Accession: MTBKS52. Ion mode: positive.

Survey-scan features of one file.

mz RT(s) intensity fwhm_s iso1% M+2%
271.089 854 3.6e1 3 - -
384.192 855 6.3e1 4 - -
385.192 855 4.2e1 5 44 -
100.012 855 1.9e1 23 - -
764.385 855 1.6e1 3 - -
702.501 855 1.3e1 5 - -
734.446 855 6.8e1 5 - -
735.462 855 2.1e1 5 - -
766.365 855 1.7e1 3 - -
142.991 856 2.1e1 10 - -
165.987 856 2.2e1 8 - -
186.979 857 3.4e1 2 - -
615.217 857 2.3e1 11 - -
113.967 857 3.1e1 21 - -
145.955 857 2.5e1 6 - -
381.234 857 1.9e1 4 - -
158.967 857 1.7e1 7 - -
144.989 857 1.6e1 5 - -
384.690 858 3.2e1 4 - -
245.229 858 2.6e1 4 - -
765.385 858 1.8e1 6 - -
434.250 858 1.3e1 4 - -
337.279 859 6.3e1 7 - -
433.239 859 3.3e1 5 - -
395.246 859 1.8e1 4 - -
270.599 859 1.6e1 4 - -
140.961 859 1.3e1 11 - -
573.392 860 7.5e1 6 - -
337.273 860 6.5e1 6 - -
597.393 860 4.7e1 4 - -
355.286 860 4.7e1 4 - -
649.412 860 3.6e1 7 56 -
654.411 860 2.9e1 4 - -
768.386 860 1.3e1 5 - -
281.199 860 1.2e1 4 - -
383.262 860 7.1e1 6 - -
184.987 860 7.0e1 18 - -
140.997 860 4.6e1 24 - -
167.110 860 3.3e1 5 - -
632.405 860 2.9e1 5 - -
563.392 860 1.9e1 4 - -
582.400 861 7.5e1 3 - -
673.421 861 7.4e1 4 - -
365.251 861 3.5e1 7 - -
631.398 861 2.6e1 4 - -
299.198 861 2.2e1 4 - -
158.961 861 2.2e1 7 - -
620.425 861 1.4e1 4 - -
317.211 861 6.0e1 5 - -
598.404 861 5.4e1 3 - -
574.396 861 4.5e1 7 - -
449.255 861 2.6e1 4 - -
526.425 861 2.0e1 4 - -
156.990 862 1.2e1 3 - -
165.994 862 1.8e1 5 - -
466.428 863 1.9e1 4 - -
502.725 863 1.5e1 3 - -
483.269 864 7.2e1 4 - -
511.233 864 3.9e1 3 - -
223.993 864 3.6e1 4 - -
182.967 865 5.4e1 3 - -
140.995 865 4.4e1 4 - -
243.891 865 3.5e1 9 - -
537.681 865 1.2e1 5 - -
142.994 865 1.8e1 4 - -
110.020 866 3.6e1 10 - -
422.383 866 3.1e1 5 - -
613.221 866 2.7e1 8 - -
579.190 866 2.4e1 11 - -
399.312 866 1.8e1 5 - -
269.098 867 5.5e1 8 - -
145.954 867 3.0e1 9 - -
115.966 867 2.6e1 12 - -
988.508 867 1.8e1 3 - -
304.972 867 1.6e1 6 - -
538.197 867 5.1e1 21 - -
186.979 867 3.0e1 5 - -
685.114 867 2.4e1 8 - -
510.230 867 2.3e1 7 - -
539.686 867 2.1e1 7 - -
337.274 867 1.5e1 4 - -
1019.454 868 4.3e1 7 - -
511.717 868 2.9e1 7 - -
502.720 868 2.8e1 8 - -
948.547 868 2.1e1 6 - -
514.315 868 1.8e1 6 - -
1121.378 868 1.3e1 7 - -
449.254 868 5.0e1 4 - -
536.189 868 4.6e1 10 - -
269.599 868 1.6e1 7 - -
1504.700 868 1.2e1 4 - -
1021.452 869 7.3e1 10 - -
966.534 869 6.5e1 7 52 -
290.608 869 6.1e1 4 - -
987.508 869 4.4e1 10 - -
291.606 869 3.7e1 6 - -
600.418 869 2.9e1 6 - -
300.974 869 2.1e1 7 - -
272.092 869 2.0e1 7 - -
521.225 869 1.8e1 6 - -
